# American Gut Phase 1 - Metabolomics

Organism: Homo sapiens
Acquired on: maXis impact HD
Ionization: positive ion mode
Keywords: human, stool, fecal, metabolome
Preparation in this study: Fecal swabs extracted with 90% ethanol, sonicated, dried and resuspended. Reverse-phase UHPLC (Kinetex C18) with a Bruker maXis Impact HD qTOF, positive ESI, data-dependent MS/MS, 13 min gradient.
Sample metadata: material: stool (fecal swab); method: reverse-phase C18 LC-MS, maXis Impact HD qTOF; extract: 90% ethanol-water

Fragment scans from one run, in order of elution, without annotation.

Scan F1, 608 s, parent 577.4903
[179.162 8];[189.156 8];[199.123 6];[226.212 10];[259.245 6];
[270.243 38];[285.298 6];[291.220 13];[298.274 52];[299.273 28];
[325.197 6];[326.303 28];[327.294 8];[338.280 8];[356.340 6];
[394.118 6];[511.164 7];[532.320 6];[546.328 8];[574.418 7];
[574.521 5];[575.397 34];[577.487 100]

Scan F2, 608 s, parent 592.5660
[95.086 7];[123.083 7];[183.103 7];[227.205 9];[278.281 14];
[280.227 8];[280.260 25];[308.290 24];[309.051 8];[309.222 8];
[309.299 7];[310.314 10];[326.300 7];[327.306 9];[340.304 7];
[345.184 8];[353.223 9];[354.339 20];[479.249 9];[527.448 21];
[555.426 7];[574.552 30];[589.345 12];[589.406 19];[589.464 10];
[590.420 18];[590.852 9];[592.568 100]

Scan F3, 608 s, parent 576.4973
[168.039 4];[170.004 8];[188.139 5];[226.222 7];[237.995 5];
[270.197 5];[270.242 56];[271.245 8];[298.277 44];[299.129 4];
[299.282 4];[326.306 21];[351.222 8];[354.340 8];[508.290 4];
[508.363 5];[517.440 5];[555.465 6];[572.539 5];[573.352 5];
[573.428 15];[574.370 14];[574.460 6];[574.511 7];[574.551 6];
[574.887 10];[576.502 100]

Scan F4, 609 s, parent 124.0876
[83.060 3];[98.059 1];[124.086 100]

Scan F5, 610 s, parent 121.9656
[121.965 100];[122.097 4]

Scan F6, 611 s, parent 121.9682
[90.934 5];[121.966 100]

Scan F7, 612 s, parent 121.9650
[121.076 5];[121.965 100];[122.097 20]

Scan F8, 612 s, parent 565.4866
[101.073 6];[173.153 8];[222.198 11];[252.269 6];[264.269 26];
[265.272 8];[275.232 7];[279.185 7];[282.276 6];[294.307 11];
[310.306 6];[311.326 6];[319.152 7];[393.388 6];[496.299 6];
[516.324 6];[523.418 8];[536.946 10];[546.528 9];[547.291 6];
[547.532 13];[562.391 11];[562.456 7];[562.505 7];[563.403 10];
[563.461 16];[563.567 9];[565.483 100]

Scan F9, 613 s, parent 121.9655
[80.938 5];[93.070 9];[121.965 100]

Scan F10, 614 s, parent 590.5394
[83.082 14];[101.067 17];[102.077 27];[133.081 12];[195.122 12];
[199.045 28];[227.201 100];[253.028 14];[254.056 14];[255.233 73];
[256.241 16];[273.176 12];[283.269 61];[284.269 32];[297.278 12];
[306.222 20];[433.344 14];[443.186 17];[514.403 13];[533.444 27];
[570.023 12];[571.442 20];[573.509 25];[574.520 14];[587.407 13];
[587.553 73];[588.551 51];[590.542 55]

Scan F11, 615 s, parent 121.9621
[82.935 4];[103.961 5];[121.966 100]

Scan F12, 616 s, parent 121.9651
[121.965 100];[122.067 11];[122.096 13]

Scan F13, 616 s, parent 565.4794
[97.097 2];[145.103 3];[162.075 4];[200.110 3];[222.982 2];
[233.022 2];[281.276 3];[282.293 6];[285.262 2];[310.304 4];
[445.248 2];[480.342 2];[505.275 2];[516.313 2];[536.466 2];
[547.341 2];[548.540 11];[556.089 2];[561.410 2];[562.336 4];
[562.523 5];[563.001 2];[563.129 2];[563.359 7];[563.434 3];
[563.511 7];[563.645 2];[565.481 100]

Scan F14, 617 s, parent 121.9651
[98.946 4];[121.965 100]

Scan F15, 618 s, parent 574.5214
[130.971 8];[270.240 12];[271.111 6];[362.188 10];[363.269 4];
[385.037 4];[439.944 8];[472.296 4];[542.253 5];[556.504 4];
[571.425 10];[572.419 6];[572.541 4];[572.901 3];[574.519 100]

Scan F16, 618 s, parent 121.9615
[121.965 100];[122.087 7]

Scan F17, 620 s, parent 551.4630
[97.093 5];[99.120 4];[209.123 4];[228.235 4];[231.209 6];
[243.223 3];[250.254 46];[251.260 7];[264.271 16];[265.276 4];
[268.262 12];[272.908 4];[278.284 18];[279.291 4];[282.279 8];
[292.295 9];[296.288 5];[306.313 19];[307.320 7];[390.309 5];
[480.330 17];[516.507 7];[534.526 47];[535.534 26];[548.320 4];
[548.364 5];[549.467 5];[551.464 100]

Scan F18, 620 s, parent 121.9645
[103.956 10];[105.073 5];[120.078 4];[121.965 100]

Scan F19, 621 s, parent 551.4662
[81.073 2];[168.831 1];[250.252 5];[252.269 2];[264.266 2];
[278.285 5];[296.303 2];[299.066 2];[306.325 3];[307.308 1];
[327.219 2];[371.102 2];[373.193 2];[382.955 2];[435.352 1];
[477.163 1];[480.325 3];[481.198 2];[485.393 1];[493.239 3];
[499.336 2];[534.526 11];[535.455 2];[535.529 5];[544.129 2];
[549.299 4];[549.350 2];[551.464 100]

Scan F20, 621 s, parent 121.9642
[121.965 100];[122.071 5]

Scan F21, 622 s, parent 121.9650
[121.964 100];[122.068 3];[122.096 21]

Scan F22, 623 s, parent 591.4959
[192.014 4];[199.134 4];[220.965 5];[227.198 4];[239.147 4];
[257.923 7];[291.195 7];[344.313 5];[355.358 5];[413.263 7];
[465.363 6];[482.962 6];[489.408 3];[526.945 4];[547.337 4];
[555.402 6];[559.420 3];[577.309 4];[588.222 7];[588.391 6];
[588.490 5];[588.545 12];[588.857 9];[589.346 4];[589.425 15];
[589.473 3];[589.819 5];[591.496 100]

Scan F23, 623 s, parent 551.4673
[112.116 5];[133.085 8];[217.120 4];[231.211 6];[249.124 5];
[264.251 5];[373.246 6];[384.192 6];[414.186 4];[419.036 4];
[423.263 4];[480.334 4];[482.274 4];[485.081 7];[509.367 4];
[534.523 5];[549.389 4];[551.464 100]

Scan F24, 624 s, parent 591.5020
[149.128 4];[221.139 8];[242.278 5];[256.232 6];[298.270 8];
[311.271 7];[311.296 14];[327.309 4];[337.164 5];[405.041 6];
[444.313 4];[521.455 5];[527.388 5];[528.397 5];[539.282 5];
[549.457 9];[549.688 7];[574.559 7];[581.493 5];[588.447 5];
[588.495 5];[588.546 11];[589.358 14];[589.406 15];[589.517 6];
[591.498 100]

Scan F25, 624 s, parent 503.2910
[98.983 6];[111.116 6];[123.090 9];[170.044 6];[250.164 7];
[371.343 7];[400.226 8];[433.949 4];[455.099 4];[455.332 6];
[457.264 5];[459.195 4];[481.009 4];[500.373 8];[500.845 7];
[501.331 26];[503.287 100]

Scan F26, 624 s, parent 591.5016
[187.985 23];[243.153 49];[266.142 35];[298.272 42];[299.277 32];
[301.169 27];[317.118 21];[327.308 29];[422.144 36];[439.016 25];
[507.244 34];[527.404 21];[555.443 24];[575.577 44];[587.768 25];
[588.408 34];[588.520 25];[588.569 59];[589.081 23];[589.353 54];
[589.410 100];[589.536 50]

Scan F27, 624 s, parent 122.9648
[83.059 91];[94.897 100];[122.962 44]

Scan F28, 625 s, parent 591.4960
[178.089 3];[244.194 3];[248.983 4];[268.972 3];[294.217 5];
[298.277 8];[299.273 4];[311.297 3];[326.302 5];[355.280 3];
[385.150 4];[450.267 6];[521.221 4];[530.518 4];[548.278 3];
[549.003 3];[549.291 5];[555.437 4];[588.379 6];[588.553 6];
[588.727 4];[589.334 11];[589.384 11];[589.422 8];[589.509 3];
[589.919 6];[591.497 100]

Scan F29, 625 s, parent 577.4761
[103.131 6];[184.154 9];[215.088 5];[263.253 6];[266.292 6];
[270.245 7];[277.261 5];[278.290 7];[283.265 4];[299.194 6];
[324.316 5];[408.251 5];[411.402 8];[441.349 4];[453.206 6];
[507.370 5];[521.441 5];[557.514 4];[574.274 4];[574.340 14];
[574.477 5];[575.386 16];[575.503 10];[575.667 11];[577.484 100]

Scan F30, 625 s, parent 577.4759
[88.049 6];[101.060 6];[181.021 5];[212.035 6];[219.047 5];
[235.020 5];[267.953 5];[278.275 7];[312.948 4];[361.396 5];
[364.129 5];[410.993 7];[412.392 5];[461.245 5];[473.268 4];
[479.334 4];[507.351 3];[533.972 4];[560.532 4];[561.544 4];
[574.368 12];[574.512 9];[575.314 6];[575.358 19];[575.405 34];
[575.469 3];[577.482 100]

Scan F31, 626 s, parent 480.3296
[98.984 5];[124.937 4];[173.137 4];[175.031 6];[215.176 5];
[254.985 6];[360.362 4];[409.384 3];[413.267 4];[418.297 5];
[449.413 5];[463.404 4];[477.106 5];[477.428 4];[478.358 4];
[478.444 100]

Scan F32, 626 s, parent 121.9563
[98.949 66];[108.943 42];[120.080 100]

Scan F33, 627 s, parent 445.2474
[83.084 9];[144.003 9];[147.014 7];[248.067 9];[272.974 7];
[383.184 8];[399.231 16];[400.984 10];[403.207 6];[424.411 13];
[442.434 7];[443.025 9];[443.239 14];[443.303 57];[443.387 9];
[445.241 100]

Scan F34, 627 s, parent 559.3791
[123.055 6];[123.088 8];[125.078 8];[126.063 8];[145.085 9];
[181.115 6];[227.207 14];[255.237 7];[358.129 9];[452.404 9];
[457.281 6];[471.055 10];[495.321 7];[514.673 6];[515.318 8];
[518.515 6];[533.237 6];[538.558 6];[540.413 5];[556.298 9];
[556.371 7];[557.409 6];[559.384 100]

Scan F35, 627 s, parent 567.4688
[83.086 6];[145.095 7];[268.998 5];[270.239 7];[282.278 10];
[298.273 16];[299.269 4];[309.329 5];[310.305 4];[326.304 4];
[327.310 8];[358.340 5];[364.361 7];[388.990 4];[479.378 4];
[486.990 4];[504.438 7];[509.256 5];[564.331 4];[565.229 4];
[565.302 11];[565.483 100];[565.582 11];[567.468 19]

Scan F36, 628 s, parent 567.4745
[137.056 7];[156.101 10];[158.960 7];[235.126 9];[269.000 9];
[282.283 6];[283.292 7];[298.197 8];[298.270 21];[311.289 11];
[312.292 10];[326.298 6];[327.333 9];[351.093 12];[408.426 8];
[441.059 6];[479.285 6];[479.330 7];[496.994 7];[504.481 6];
[511.888 7];[534.061 8];[543.391 26];[549.436 6];[554.817 7];
[565.397 14];[565.478 100];[567.475 86]

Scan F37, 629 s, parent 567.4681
[100.124 5];[121.110 9];[152.144 5];[155.015 5];[168.072 5];
[216.925 5];[225.065 5];[226.948 6];[233.228 5];[255.154 6];
[270.279 4];[284.267 5];[288.199 5];[293.287 4];[297.980 5];
[300.303 11];[305.217 5];[310.315 5];[326.300 5];[357.256 5];
[401.178 7];[438.322 4];[528.443 7];[548.523 4];[565.479 68];
[565.572 14];[565.629 7];[567.473 100]

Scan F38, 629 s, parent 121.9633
[103.955 3];[121.965 100]

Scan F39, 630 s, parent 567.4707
[226.952 11];[282.280 19];[284.292 7];[298.262 7];[309.319 8];
[313.327 6];[326.305 8];[327.339 7];[365.191 6];[435.087 6];
[488.975 12];[520.542 5];[564.326 9];[565.244 7];[565.303 10];
[565.478 84];[565.572 12];[567.476 100]

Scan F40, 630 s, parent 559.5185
[87.049 4];[126.066 2];[132.082 2];[195.119 3];[226.129 2];
[254.242 2];[255.233 4];[270.239 3];[273.172 3];[292.147 2];
[328.846 2];[363.303 2];[378.386 2];[411.250 2];[496.450 3];
[500.197 3];[514.394 3];[515.737 2];[527.174 3];[535.130 2];
[539.530 2];[553.097 2];[556.486 2];[556.549 4];[557.431 3];
[557.488 6];[557.710 2];[559.520 100]

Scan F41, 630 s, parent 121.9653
[83.061 6];[107.071 4];[121.964 100]
